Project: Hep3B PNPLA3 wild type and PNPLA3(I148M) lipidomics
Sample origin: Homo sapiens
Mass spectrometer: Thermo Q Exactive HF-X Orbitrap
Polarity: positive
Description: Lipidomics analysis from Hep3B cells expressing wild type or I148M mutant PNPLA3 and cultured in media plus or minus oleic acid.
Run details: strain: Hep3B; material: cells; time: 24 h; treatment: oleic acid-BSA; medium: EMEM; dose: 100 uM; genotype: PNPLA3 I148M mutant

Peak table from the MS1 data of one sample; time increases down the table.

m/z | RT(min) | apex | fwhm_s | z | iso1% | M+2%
226.9513 | 0.87 | 2.6e6 | 5 | - | - | -
305.1568 | 0.87 | 8.2e5 | 8 | 1 | 12 | -
430.9135 | 0.87 | 5.7e5 | 7 | - | - | -
362.9260 | 0.87 | 5.6e5 | 7 | - | - | -
261.1307 | 0.88 | 4.6e6 | 7 | 1 | 11 | -
239.1488 | 0.88 | 1.9e6 | 14 | 1 | 11 | -
277.1046 | 0.88 | 5.5e5 | 7 | - | - | -
414.3364 | 0.90 | 1.1e6 | 8 | 1 | 32 | -
245.0994 | 0.90 | 1.1e6 | 7 | - | - | -
256.1753 | 0.90 | 1.0e6 | 14 | - | - | -
275.1463 | 0.90 | 9.9e5 | 6 | - | - | -
231.1201 | 0.90 | 8.2e5 | 7 | - | - | -
245.1358 | 0.90 | 5.9e5 | 9 | - | - | -
213.1096 | 0.91 | 1.0e6 | 6 | 1 | 10 | -
201.1096 | 0.91 | 5.6e5 | 12 | 1 | 13 | -
215.1253 | 0.93 | 5.6e6 | 7 | 1 | 10 | -
271.1514 | 0.93 | 1.1e6 | 8 | 1 | 14 | -
259.1514 | 0.93 | 6.7e5 | 6 | - | - | -
209.2011 | 0.93 | 6.2e5 | 6 | - | - | -
257.1357 | 0.94 | 3.1e6 | 6 | 1 | 13 | -
233.0783 | 0.94 | 2.2e6 | 7 | 1 | 14 | -
284.1180 | 0.94 | 7.4e5 | 8 | 1 | 22 | -
212.1491 | 0.94 | 6.1e5 | 13 | - | - | -
431.0945 | 0.94 | 5.6e5 | 7 | 1 | 21 | -
398.3414 | 0.96 | 5.9e6 | 8 | 1 | 30 | 3
229.1409 | 0.96 | 2.1e6 | 7 | 1 | 12 | -
331.2086 | 0.96 | 1.9e6 | 7 | 1 | 14 | -
315.1776 | 0.96 | 1.8e6 | 6 | 1 | 14 | 13
267.1565 | 0.96 | 1.2e6 | 8 | 1 | 12 | -
315.0837 | 0.96 | 9.5e5 | 7 | 1 | 15 | -
309.1669 | 0.96 | 6.7e5 | 8 | - | - | -
254.1362 | 0.96 | 5.5e5 | 8 | - | - | -
251.1851 | 0.99 | 2.6e6 | 8 | 1 | 13 | 7
277.1280 | 0.99 | 2.1e6 | 8 | 1 | 14 | -
294.1545 | 0.99 | 1.5e6 | 8 | 1 | 12 | -
225.1385 | 0.99 | 1.4e6 | 8 | 1 | 18 | -
207.1590 | 0.99 | 1.1e6 | 8 | - | - | -
224.1855 | 0.99 | 7.5e5 | 8 | - | - | -
310.2220 | 0.99 | 6.9e5 | 7 | 1 | 18 | -
309.2269 | 0.99 | 5.7e5 | 8 | - | - | -
230.1755 | 0.99 | 5.4e5 | 24 | - | - | -
293.1955 | 0.99 | 5.3e5 | 8 | - | - | -
261.1096 | 1.01 | 6.5e6 | 8 | 1 | 14 | -
322.1858 | 1.01 | 1.9e6 | 7 | 1 | 14 | -
273.0907 | 1.01 | 8.9e5 | 7 | 1 | 23 | -
259.1228 | 1.01 | 8.0e5 | 7 | 1 | 27 | -
232.1906 | 1.01 | 5.5e5 | 8 | - | - | -
239.1277 | 1.04 | 6.2e5 | 7 | - | - | -
228.1957 | 1.05 | 1.1e6 | 10 | 1 | 14 | -
357.9558 | 1.08 | 5.3e5 | 8 | - | - | -
453.1670 | 1.12 | 8.0e6 | 10 | 1 | 28 | 8
488.2640 | 1.12 | 4.2e6 | 10 | 1 | 30 | -
488.2997 | 1.12 | 2.1e6 | 10 | 1 | 33 | -
514.3161 | 1.12 | 1.5e6 | 10 | 1 | 31 | 11
318.1908 | 1.12 | 1.2e6 | 10 | 1 | 18 | -
544.3630 | 1.12 | 1.2e6 | 10 | - | - | -
503.3109 | 1.12 | 1.1e6 | 9 | 1 | 28 | -
294.2273 | 1.12 | 8.9e5 | 9 | - | - | -
317.1358 | 1.12 | 7.8e5 | 10 | 1 | 22 | -
343.2088 | 1.12 | 5.7e5 | 10 | - | - | -
281.1381 | 1.13 | 2.8e6 | 10 | 1 | 17 | -
474.2846 | 1.13 | 2.8e6 | 10 | 1 | 29 | -
446.2532 | 1.13 | 1.7e6 | 10 | - | - | -
299.1827 | 1.13 | 1.6e6 | 8 | 1 | 13 | -
338.2533 | 1.13 | 1.2e6 | 10 | 1 | 21 | -
473.2642 | 1.13 | 5.5e5 | 10 | 1 | 39 | -
315.1222 | 1.16 | 1.1e6 | 9 | 1 | 22 | -
225.1960 | 1.18 | 1.6e6 | 7 | 1 | 16 | 7
461.2552 | 1.18 | 8.6e5 | 10 | - | - | -
751.3083 | 1.18 | 5.3e5 | 8 | 1 | 45 | -
332.1489 | 1.19 | 2.6e6 | 9 | 1 | 22 | -
360.1801 | 1.19 | 2.1e6 | 9 | 1 | 20 | -
447.2565 | 1.19 | 5.3e5 | 11 | - | - | -
274.2739 | 1.21 | 3.6e6 | 287 | - | - | -
353.0782 | 1.21 | 9.6e5 | 8 | - | - | -
230.1902 | 1.22 | 1.0e6 | 5 | 1 | 19 | -
313.3211 | 1.24 | 5.6e6 | 10 | 1 | 22 | -
288.2895 | 1.24 | 2.5e6 | 10 | 1 | 20 | -
343.2953 | 1.24 | 1.7e6 | 8 | 1 | 22 | -
240.2321 | 1.24 | 7.6e5 | 8 | 1 | 17 | -
272.2583 | 1.29 | 6.1e5 | 10 | 1 | 21 | -
306.2637 | 1.39 | 4.6e6 | 8 | 1 | 19 | 2
304.2997 | 1.40 | 4.7e6 | 11 | 1 | 20 | 2
289.2372 | 1.40 | 5.9e5 | 8 | 1 | 18 | -
250.1590 | 1.42 | 2.1e6 | 6 | 1 | 21 | -
366.1392 | 1.45 | 2.5e6 | 10 | 1 | 14 | -
254.2478 | 1.45 | 5.4e5 | 8 | 1 | 20 | -
343.1539 | 1.48 | 2.5e6 | 10 | 1 | 22 | 4
388.2116 | 1.50 | 4.8e6 | 10 | 1 | 23 | 3
360.1803 | 1.50 | 3.7e6 | 10 | 1 | 23 | 4
288.2532 | 1.50 | 2.6e6 | 10 | 1 | 17 | -
381.1097 | 1.50 | 1.3e6 | 10 | 1 | 24 | 7
387.1912 | 1.50 | 9.2e5 | 10 | - | - | -
312.2296 | 1.51 | 7.3e5 | 11 | - | - | -
298.2739 | 1.55 | 1.2e6 | 8 | 1 | 19 | -
280.2633 | 1.55 | 1.0e6 | 9 | 1 | 19 | -
267.1718 | 1.58 | 4.1e6 | 10 | 1 | 14 | 1
264.1745 | 1.58 | 3.3e6 | 7 | 1 | 21 | -
291.2316 | 1.58 | 7.1e5 | 13 | 1 | 17 | -
325.2202 | 1.59 | 5.5e5 | 12 | - | - | -
371.3265 | 1.63 | 5.7e5 | 8 | 1 | 21 | -
279.1589 | 1.66 | 6.7e6 | 11 | 1 | 18 | -
301.1409 | 1.66 | 5.2e6 | 10 | 1 | 17 | 2
317.1148 | 1.66 | 1.3e6 | 10 | 1 | 17 | 7
579.2927 | 1.66 | 8.8e5 | 10 | 1 | 36 | 9
378.3211 | 1.66 | 5.6e5 | 10 | - | - | -
323.1964 | 1.66 | 5.5e5 | 12 | 1 | 23 | -
324.2167 | 1.67 | 2.6e6 | 12 | - | - | -
342.1674 | 1.67 | 1.3e6 | 11 | 1 | 21 | -
316.3208 | 1.67 | 5.3e5 | 13 | 1 | 24 | -
468.3084 | 1.74 | 9.5e5 | 9 | 1 | 26 | -
468.3893 | 1.80 | 8.8e5 | 50 | 1 | 26 | 5
512.4157 | 1.82 | 1.4e6 | 47 | 1 | 29 | 5
526.2928 | 1.82 | 5.3e5 | 7 | 1 | 31 | -
544.3397 | 1.88 | 8.8e5 | 15 | 1 | 31 | 7
494.3240 | 1.90 | 3.2e6 | 10 | 1 | 28 | 5
332.3310 | 1.91 | 1.0e6 | 12 | 1 | 28 | -
425.2143 | 1.91 | 7.3e5 | 13 | 1 | 26 | -
403.2325 | 1.91 | 5.2e5 | 13 | 1 | 22 | -
502.2927 | 1.93 | 8.5e5 | 8 | 1 | 27 | -
520.3396 | 2.07 | 6.0e5 | 19 | 1 | 33 | -
790.5883 | 2.07 | 5.8e5 | 62 | 1 | 44 | -
482.3241 | 2.09 | 1.3e6 | 9 | 1 | 30 | -
316.2845 | 2.10 | 9.1e5 | 12 | 1 | 18 | -
326.3780 | 2.13 | 1.1e6 | 13 | 1 | 22 | -
330.3365 | 2.19 | 8.9e5 | 11 | 1 | 21 | -
339.2892 | 2.23 | 9.8e5 | 8 | 1 | 24 | -
302.3052 | 2.27 | 1.5e6 | 12 | 1 | 20 | -
402.3579 | 2.44 | 7.5e5 | 6 | 1 | 30 | -
688.5203 | 2.46 | 9.6e5 | 119 | 1 | 38 | 10
644.4940 | 2.49 | 1.5e6 | 14 | 1 | 35 | 10
438.3786 | 2.49 | 1.1e6 | 37 | 1 | 26 | -
350.3261 | 2.49 | 8.5e5 | 23 | - | - | -
400.3418 | 2.50 | 4.4e6 | 7 | 1 | 24 | 4
482.4049 | 2.50 | 1.7e6 | 80 | 1 | 29 | 6
394.3524 | 2.50 | 6.2e5 | 26 | 1 | 26 | -
600.4678 | 2.52 | 2.1e6 | 18 | 1 | 30 | 10
311.2554 | 2.55 | 7.7e5 | 19 | 1 | 18 | -
556.4415 | 2.57 | 2.6e6 | 16 | 1 | 33 | 9
342.3364 | 2.57 | 6.8e5 | 9 | 1 | 22 | -
518.3215 | 2.58 | 2.8e6 | 9 | 1 | 24 | -
429.2609 | 2.58 | 6.7e5 | 7 | 1 | 27 | -
512.4155 | 2.60 | 3.4e6 | 15 | 1 | 28 | 4
628.4992 | 2.61 | 1.2e6 | 96 | - | - | -
673.5285 | 2.61 | 5.4e5 | 51 | - | - | -
454.2924 | 2.63 | 3.5e6 | 6 | 1 | 22 | 3
468.3892 | 2.63 | 2.9e6 | 15 | 1 | 27 | 5
716.5513 | 2.63 | 7.9e5 | 66 | - | - | -
496.4202 | 2.64 | 1.2e6 | 83 | 1 | 30 | -
540.4468 | 2.66 | 1.4e6 | 100 | 1 | 36 | 9
672.5252 | 2.66 | 9.7e5 | 74 | - | - | -
760.5781 | 2.66 | 5.7e5 | 64 | - | - | -
424.3629 | 2.67 | 2.2e6 | 14 | 1 | 25 | 54
452.3943 | 2.67 | 8.1e5 | 61 | 1 | 34 | -
464.3579 | 2.71 | 7.8e6 | 14 | 1 | 28 | 5
380.3367 | 2.71 | 1.7e6 | 13 | 1 | 26 | -
584.4730 | 2.71 | 1.5e6 | 89 | 1 | 31 | 9
492.3891 | 2.71 | 1.0e6 | 9 | 1 | 25 | -
650.4381 | 2.71 | 6.0e5 | 11 | 1 | 36 | -
567.3553 | 2.71 | 5.6e5 | 8 | 1 | 24 | -
629.5026 | 2.71 | 5.3e5 | 69 | - | - | -
551.3807 | 2.72 | 6.6e6 | 8 | 1 | 29 | 6
469.3132 | 2.72 | 1.8e6 | 14 | 1 | 24 | -
363.3100 | 2.72 | 1.0e6 | 13 | 1 | 20 | -
525.8586 | 2.72 | 7.5e5 | 5 | - | - | -
408.3681 | 2.72 | 7.0e5 | 15 | 1 | 24 | -
368.3520 | 2.72 | 6.8e5 | 9 | 1 | 29 | -
532.9760 | 2.72 | 6.6e5 | 6 | - | - | -
544.3369 | 2.74 | 1.8e6 | 8 | 1 | 32 | -
336.3105 | 2.77 | 7.2e5 | 13 | 1 | 19 | -
509.3343 | 2.77 | 6.2e5 | 7 | 1 | 27 | -
346.3328 | 2.77 | 5.2e5 | 7 | 1 | 23 | -
486.3457 | 2.78 | 8.9e5 | 6 | - | - | -
480.3083 | 2.80 | 6.5e6 | 9 | 1 | 25 | 5
360.3621 | 2.80 | 8.0e5 | 12 | 1 | 32 | -
246.2427 | 2.80 | 5.5e5 | 338 | - | - | -
297.2403 | 2.81 | 5.4e5 | 21 | - | - | -
529.3604 | 2.84 | 8.6e5 | 10 | 1 | 34 | -
420.3319 | 2.88 | 8.0e5 | 15 | 1 | 25 | -
654.3319 | 2.92 | 1.1e6 | 10 | 1 | 36 | 9
637.3051 | 2.92 | 9.0e5 | 9 | 1 | 39 | 8
376.2633 | 2.98 | 8.3e5 | 10 | 1 | 31 | -
480.3449 | 3.05 | 1.8e6 | 14 | 1 | 28 | -
357.2035 | 3.13 | 6.8e5 | 13 | 1 | 26 | -
380.2794 | 3.13 | 6.7e5 | 13 | 1 | 24 | -
335.2215 | 3.13 | 6.3e5 | 13 | 1 | 24 | -
482.3608 | 3.15 | 1.5e6 | 12 | 1 | 29 | 5
344.3158 | 3.18 | 5.5e5 | 8 | 1 | 19 | -
510.3555 | 3.20 | 4.6e6 | 12 | 1 | 28 | 5
408.2929 | 3.25 | 2.2e6 | 10 | 1 | 26 | 4
358.3678 | 3.31 | 9.5e5 | 12 | 1 | 25 | -
554.1761 | 3.47 | 8.8e5 | 8 | 1 | 49 | 32
716.5517 | 3.69 | 9.1e5 | 37 | - | - | -
430.3891 | 3.71 | 1.3e6 | 7 | 1 | 23 | -
650.4389 | 3.72 | 1.8e6 | 31 | - | - | -
672.5255 | 3.75 | 1.4e6 | 25 | - | - | -
628.4994 | 3.82 | 2.1e6 | 22 | 1 | 36 | 9
353.2660 | 3.82 | 8.0e5 | 7 | 1 | 19 | -
428.3730 | 3.82 | 7.8e5 | 10 | 1 | 31 | -
651.4424 | 3.82 | 7.2e5 | 28 | - | - | -
